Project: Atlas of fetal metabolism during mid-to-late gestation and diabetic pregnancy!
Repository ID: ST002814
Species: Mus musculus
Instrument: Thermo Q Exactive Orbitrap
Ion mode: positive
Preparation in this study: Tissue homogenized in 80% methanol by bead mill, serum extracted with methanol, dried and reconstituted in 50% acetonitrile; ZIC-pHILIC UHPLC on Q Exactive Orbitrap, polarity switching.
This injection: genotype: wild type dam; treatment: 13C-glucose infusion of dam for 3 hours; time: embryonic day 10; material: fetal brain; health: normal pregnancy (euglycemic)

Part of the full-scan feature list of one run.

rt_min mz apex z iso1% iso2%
9.62 103.087 5.7e3 - - -
9.68 179.057 1.4e5 - - -
9.68 175.144 1.2e5 1 9 -
9.68 280.113 5.5e4 - - -
9.68 135.048 5.2e4 - - -
9.68 200.036 4.2e4 - - -
9.68 104.118 3.8e4 - - -
9.68 136.051 3.6e4 - - -
9.68 180.061 3.5e4 - - -
9.68 159.040 3.2e4 - - -
9.68 627.947 3.2e4 1 31 -
9.68 242.641 2.4e4 - - -
9.68 201.039 2.3e4 - - -
9.68 223.111 2.3e4 - - -
9.68 265.111 2.3e4 - - -
9.68 281.117 1.9e4 - - -
9.68 208.093 1.3e4 - - -
9.68 160.043 1.2e4 - - -
9.68 546.998 1.2e4 - - -
9.68 551.951 9.7e3 - - -
9.68 367.075 7.9e3 - - -
9.68 649.930 7.2e3 - - -
9.74 199.032 1.3e5 - - -
9.74 212.179 6.2e4 - - -
9.74 222.108 5.9e4 - - -
9.74 278.063 4.1e4 - - -
9.74 284.196 3.3e4 - - -
9.74 104.136 2.4e4 - - -
9.74 261.037 2.4e4 - - -
9.74 744.081 2.1e4 - - -
9.74 215.006 2.0e4 - - -
9.74 238.103 1.5e4 - - -
9.74 225.016 1.1e4 - - -
9.74 243.026 1.0e4 - - -
9.74 567.969 8.4e3 - - -
9.74 104.074 5.9e3 - - -
9.80 375.114 4.4e4 - - -
9.80 243.074 3.6e4 - - -
9.80 283.018 3.0e4 - - -
9.80 273.147 1.8e4 - - -
9.80 104.080 1.3e4 - - -
9.80 221.149 1.1e4 - - -
9.80 92.071 6.6e3 - - -
9.80 145.097 6.4e3 - - -
9.80 382.883 6.2e3 - - -
9.80 354.866 5.5e3 - - -
9.85 276.155 6.1e4 - - -
9.85 304.161 6.0e4 - - -
9.85 277.102 3.4e4 - - -
9.85 212.117 1.8e4 - - -
9.85 211.035 1.4e4 - - -
9.85 379.915 1.1e4 - - -
9.85 265.056 8.6e3 - - -
9.85 299.949 6.1e3 - - -
9.91 408.160 7.5e4 1 16 -
9.91 350.155 6.9e4 1 13 -
9.91 343.053 4.4e4 - - -
9.91 117.102 3.2e4 - - -
9.91 300.983 2.5e4 - - -
9.91 158.922 2.4e4 - - -
9.91 316.960 1.9e4 - - -
9.91 336.140 1.8e4 - - -
9.91 212.078 1.7e4 - - -
9.91 380.129 1.6e4 - - -
9.91 538.167 1.5e4 - - -
9.91 475.203 1.4e4 - - -
9.91 447.038 1.2e4 - - -
9.91 328.994 1.2e4 - - -
9.91 206.152 9.0e3 - - -
9.91 177.957 7.9e3 - - -
9.91 404.864 6.9e3 - - -
9.91 280.935 6.7e3 - - -
9.91 217.082 5.9e3 - - -
9.97 147.113 1.1e5 - - -
9.97 203.006 6.3e4 1 11 15
9.97 218.984 5.4e4 - - -
9.97 262.906 3.1e4 - - -
9.97 308.108 2.6e4 - - -
9.97 300.891 2.3e4 - - -
9.97 189.134 2.0e4 - - -
9.97 404.025 2.0e4 - - -
9.97 242.999 1.9e4 - - -
9.97 297.916 1.6e4 - - -
9.97 410.030 1.3e4 - - -
9.97 322.965 1.0e4 - - -
9.97 183.975 8.3e3 - - -
9.97 302.916 7.5e3 - - -
9.97 203.227 7.4e3 - - -
9.97 236.995 6.5e3 - - -
9.97 280.983 6.5e3 - - -
9.97 201.123 5.7e3 - - -
10.03 290.098 9.4e4 1 11 -
10.03 217.950 3.5e4 - - -
10.03 192.050 3.0e4 - - -
10.03 260.010 1.9e4 - - -
10.03 204.147 1.5e4 - - -
10.03 303.920 8.3e3 - - -
10.03 276.920 8.3e3 - - -
10.03 278.880 7.7e3 - - -
10.03 340.884 7.2e3 - - -
10.03 256.059 6.1e3 - - -
10.03 236.112 6.1e3 - - -
10.09 340.080 2.1e4 - - -
10.09 244.033 1.2e4 - - -
10.09 180.904 8.6e3 - - -
10.09 171.173 7.7e3 - - -
10.09 275.091 6.2e3 - - -
10.09 380.893 6.2e3 - - -
10.09 405.199 5.9e3 - - -
10.09 178.986 5.9e3 - - -
10.09 203.956 5.2e3 - - -
10.09 206.139 5.0e3 - - -
10.14 212.010 6.1e4 1 13 -
10.14 746.096 2.9e4 - - -
10.14 238.038 2.0e4 - - -
10.14 212.070 1.7e4 - - -
10.14 173.128 1.0e4 - - -
10.14 277.094 7.3e3 - - -
10.14 170.129 7.1e3 - - -
10.14 394.189 6.6e3 - - -
10.14 384.220 6.5e3 - - -
10.14 171.088 6.1e3 - - -
10.14 187.108 5.6e3 - - -
10.20 309.165 1.3e5 1 12 -
10.20 257.153 1.1e5 1 9 -
10.20 212.013 9.9e4 1 8 -
10.20 250.051 8.6e4 - - -
10.20 657.124 3.6e4 1 23 -
10.20 382.200 3.2e4 - - -
10.20 342.202 2.6e4 - - -
10.20 399.144 2.3e4 - - -
10.20 749.080 1.9e4 - - -
10.20 146.165 1.8e4 - - -
10.20 243.137 1.8e4 - - -
10.20 212.115 1.6e4 - - -
10.20 669.078 1.4e4 - - -
10.20 824.246 1.2e4 - - -
10.20 755.093 1.2e4 - - -
10.20 134.118 1.1e4 - - -
10.20 355.018 1.1e4 - - -
10.20 423.182 1.0e4 - - -
10.20 180.102 8.6e3 - - -
10.20 205.155 8.5e3 - - -
10.20 118.053 8.3e3 - - -
10.20 229.154 8.3e3 - - -
10.20 209.069 8.1e3 - - -
10.20 116.106 6.8e3 - - -
10.20 171.120 6.6e3 - - -
10.20 333.086 6.5e3 - - -
10.20 252.049 6.5e3 - - -
10.20 253.180 6.5e3 - - -
10.20 104.075 6.3e3 - - -
10.20 370.233 5.8e3 - - -
10.20 202.144 5.8e3 - - -
10.20 204.086 5.7e3 - - -
10.20 215.157 5.4e3 - - -
10.20 159.124 4.8e3 - - -
10.26 100.112 1.3e5 1 7 -
10.26 277.102 5.8e4 - - -
10.26 733.107 3.4e4 1 38 27
10.26 651.109 2.8e4 - - -
10.26 212.137 2.5e4 - - -
10.26 612.126 2.3e4 - - -
10.26 590.088 2.2e4 - - -
10.26 212.112 2.2e4 - - -
10.26 176.092 2.0e4 - - -
10.26 212.050 1.9e4 - - -
10.26 143.081 1.8e4 - - -
10.26 171.138 1.4e4 - - -
10.26 118.121 7.5e3 - - -
10.26 173.117 7.2e3 - - -
10.26 216.123 7.0e3 - - -
10.26 157.086 6.7e3 - - -
10.26 232.118 6.5e3 - - -
10.26 336.193 6.1e3 - - -
10.26 91.054 5.9e3 - - -
10.26 83.061 5.5e3 - - -
10.26 205.118 5.2e3 - - -
10.26 175.108 4.5e3 - - -
10.31 212.127 7.8e4 - - -
10.31 134.966 2.5e4 - - -
10.31 195.025 1.8e4 - - -
10.31 217.007 1.2e4 - - -
10.31 104.099 1.1e4 - - -
10.31 211.003 1.1e4 - - -
10.31 154.086 6.7e3 - - -
10.31 177.055 6.5e3 - - -
10.31 153.127 6.2e3 - - -
10.31 218.102 5.8e3 - - -
10.31 191.128 5.2e3 - - -
10.37 263.087 6.6e4 - - -
10.37 711.125 5.9e4 1 35 -
10.37 270.181 9.6e3 - - -
10.37 314.170 9.5e3 - - -
10.37 616.175 8.6e3 - - -
10.37 168.990 8.4e3 - - -
10.37 128.107 7.8e3 - - -
10.37 161.092 6.1e3 - - -
10.37 103.087 5.6e3 - - -
10.37 104.067 5.4e3 - - -
10.37 318.154 4.9e3 - - -
10.37 127.075 4.8e3 - - -
10.44 248.076 3.5e4 - - -
10.44 249.071 2.6e4 - - -
10.44 240.915 1.7e4 - - -
10.44 262.897 1.5e4 - - -
10.44 166.050 6.2e3 - - -
10.44 100.040 5.3e3 - - -
10.44 118.082 4.9e3 - - -
10.49 142.939 1.3e5 - - -
10.49 137.983 5.8e4 - - -
10.49 198.943 5.4e4 - - -
10.49 252.977 3.5e4 - - -
10.49 257.932 3.3e4 - - -
10.49 262.888 3.1e4 - - -
10.49 260.001 2.7e4 - - -
10.49 244.023 2.6e4 - - -
10.49 183.965 2.5e4 - - -
10.49 133.028 2.3e4 - - -
10.49 158.912 2.3e4 - - -
10.49 224.979 2.0e4 - - -
10.49 248.021 1.8e4 - - -
10.49 318.892 1.6e4 - - -
10.49 218.975 1.5e4 - - -
10.49 300.974 1.4e4 - - -
10.49 354.025 1.3e4 - - -
10.49 316.951 1.3e4 - - -
10.49 202.997 1.3e4 - - -
10.49 290.072 1.2e4 - - -
10.49 278.861 1.1e4 - - -
10.49 240.906 1.0e4 - - -
10.49 254.939 9.8e3 - - -
10.49 269.976 8.2e3 - - -
10.49 297.906 7.5e3 - - -
10.49 251.993 7.4e3 - - -
10.49 221.008 6.5e3 - - -
10.49 239.970 5.9e3 - - -
10.49 167.034 4.8e3 - - -
10.49 118.091 4.7e3 - - -
10.49 81.045 4.5e3 - - -
10.55 212.063 6.5e4 1 7 -
10.55 212.130 6.4e4 - - -
10.55 164.920 2.9e4 - - -
10.55 240.957 1.2e4 - - -
10.55 212.074 1.2e4 - - -
10.55 223.945 8.9e3 - - -
10.55 152.092 8.0e3 - - -
10.55 180.894 5.7e3 - - -
10.55 190.144 4.4e3 - - -
10.61 502.001 1.0e5 1 34 23
10.61 484.975 2.9e4 1 33 29
10.61 444.031 2.7e4 - - -
10.61 505.012 1.9e4 1 44 -
10.61 523.971 1.5e4 1 47 -
10.61 310.008 1.2e4 - - -
10.61 507.018 9.8e3 - - -
10.61 254.161 9.8e3 - - -
10.61 506.943 5.9e3 - - -
10.61 563.949 5.9e3 - - -
10.61 239.922 5.6e3 - - -
10.61 564.997 5.6e3 - - -
10.61 173.136 4.9e3 - - -
10.67 506.959 2.9e4 1 33 22
10.67 547.971 2.0e4 1 50 22
10.67 528.941 8.2e3 - - -
10.67 210.061 8.1e3 - - -
10.67 509.967 4.5e3 - - -
10.67 271.226 4.2e3 - - -
10.73 164.128 3.3e4 - - -
10.73 215.016 2.2e4 - - -
10.73 264.071 1.5e4 - - -
10.73 231.143 5.2e3 - - -
10.73 91.054 4.6e3 - - -
10.78 144.138 4.9e3 - - -
10.90 220.925 3.5e4 - - -
10.90 369.249 3.1e4 1 17 -
10.90 180.904 9.6e3 - - -
10.90 185.128 7.5e3 - - -
10.90 340.883 6.2e3 - - -
10.90 113.071 4.4e3 - - -
10.96 133.056 2.8e4 - - -
10.96 133.076 9.9e3 - - -
10.96 505.958 8.7e3 - - -
10.96 133.090 8.5e3 - - -
10.96 183.975 7.6e3 - - -
10.96 116.038 6.8e3 - - -
10.96 179.128 6.6e3 - - -
10.96 303.920 6.5e3 - - -
10.96 322.965 5.5e3 - - -
10.96 104.075 4.5e3 - - -
11.03 306.093 1.1e5 1 13 -
11.03 483.991 3.2e4 1 19 -
11.03 357.249 2.7e4 - - -
11.03 344.184 1.7e4 - - -
11.03 177.061 1.3e4 - - -
11.03 70.066 1.0e4 - - -
11.03 242.906 7.9e3 - - -
11.03 275.037 7.0e3 - - -
11.03 121.076 4.1e3 - - -
11.08 155.079 5.5e4 - - -
11.08 328.074 4.8e4 - - -
11.08 133.080 3.7e4 - - -
11.08 134.094 2.4e4 - - -
11.08 133.057 2.0e4 - - -
11.08 163.108 1.3e4 - - -
11.08 399.144 1.2e4 - - -
11.08 174.160 9.3e3 - - -
11.08 133.104 7.9e3 - - -
11.08 116.057 7.2e3 - - -
11.08 195.059 6.6e3 - - -
11.08 196.093 6.3e3 - - -
11.08 177.086 6.2e3 - - -
11.08 253.097 4.7e3 - - -
11.08 206.055 4.2e3 - - -
11.14 133.137 2.5e4 - - -
11.14 242.999 2.1e4 - - -
11.14 133.081 1.7e4 - - -
11.14 133.101 1.2e4 - - -
11.14 186.912 6.5e3 - - -
11.14 198.905 5.0e3 - - -
11.14 278.880 4.6e3 - - -
11.19 306.075 5.3e4 1 13 -
11.19 133.092 1.9e4 - - -
11.19 328.057 1.5e4 - - -
11.19 133.118 8.8e3 - - -
11.19 372.034 7.3e3 - - -
11.19 176.923 4.9e3 - - -
11.19 178.903 4.2e3 - - -
11.25 189.134 1.6e5 1 7 -
11.25 212.137 1.6e4 - - -
11.25 354.035 1.2e4 - - -
11.25 243.157 8.4e3 - - -
11.25 157.170 5.2e3 - - -
11.25 245.149 4.8e3 - - -
11.25 296.961 4.5e3 - - -
11.25 302.965 4.3e3 - - -
11.32 201.973 2.3e4 - - -
11.32 222.920 1.2e4 - - -
11.32 236.899 5.4e3 - - -
11.32 238.898 4.9e3 - - -
11.32 91.054 4.3e3 - - -
11.32 237.012 3.8e3 - - -
11.37 212.128 4.6e4 - - -
11.37 223.954 2.3e4 - - -
11.37 183.110 9.9e3 - - -
11.37 372.215 8.3e3 - - -
11.37 204.007 6.3e3 - - -
11.37 118.100 6.0e3 - - -
11.37 78.956 4.9e3 - - -
11.37 81.045 4.5e3 - - -
11.37 91.054 4.1e3 - - -
11.43 274.176 7.3e3 - - -
11.43 432.886 5.4e3 - - -
11.43 330.201 5.4e3 - - -
11.43 341.003 5.1e3 - - -
11.43 380.190 4.4e3 - - -
11.43 124.004 4.2e3 - - -
11.43 223.986 3.6e3 - - -
11.49 598.067 5.1e4 1 37 27
11.49 603.023 1.8e4 - - -
11.49 604.087 1.3e4 - - -
11.49 239.932 1.3e4 - - -
11.49 405.008 1.2e4 - - -
11.49 274.931 6.7e3 - - -
11.49 207.134 4.1e3 - - -
11.49 225.196 4.0e3 - - -
11.49 215.157 3.7e3 - - -
11.55 261.121 3.1e4 - - -
11.55 212.139 1.3e4 - - -
11.55 601.077 1.1e4 - - -
11.55 290.905 5.6e3 - - -
11.55 335.157 4.0e3 - - -
11.61 212.130 4.3e4 - - -
11.61 137.980 4.4e3 - - -
11.61 240.998 4.3e3 - - -
11.61 123.007 4.0e3 - - -
11.67 209.069 3.0e4 - - -
11.67 523.997 1.6e4 - - -
11.67 277.094 9.5e3 - - -
11.67 177.993 6.6e3 - - -
11.67 143.048 5.9e3 - - -
11.73 202.068 1.2e4 - - -
11.73 179.028 7.2e3 - - -
11.73 126.053 6.4e3 - - -
11.73 239.964 6.2e3 - - -
11.73 402.875 5.5e3 - - -
11.73 251.978 5.4e3 - - -
11.73 312.999 5.2e3 - - -
11.73 184.920 5.1e3 - - -
11.73 136.076 4.5e3 - - -
11.79 487.212 1.2e4 - - -
11.79 378.900 6.1e3 - - -
11.79 171.173 5.9e3 - - -
11.79 193.002 5.0e3 - - -
11.85 325.160 3.6e4 - - -
11.85 104.099 6.5e3 - - -
11.85 226.936 5.7e3 - - -
11.85 166.975 5.2e3 - - -
11.91 347.142 8.7e3 - - -
11.91 324.898 3.7e3 - - -
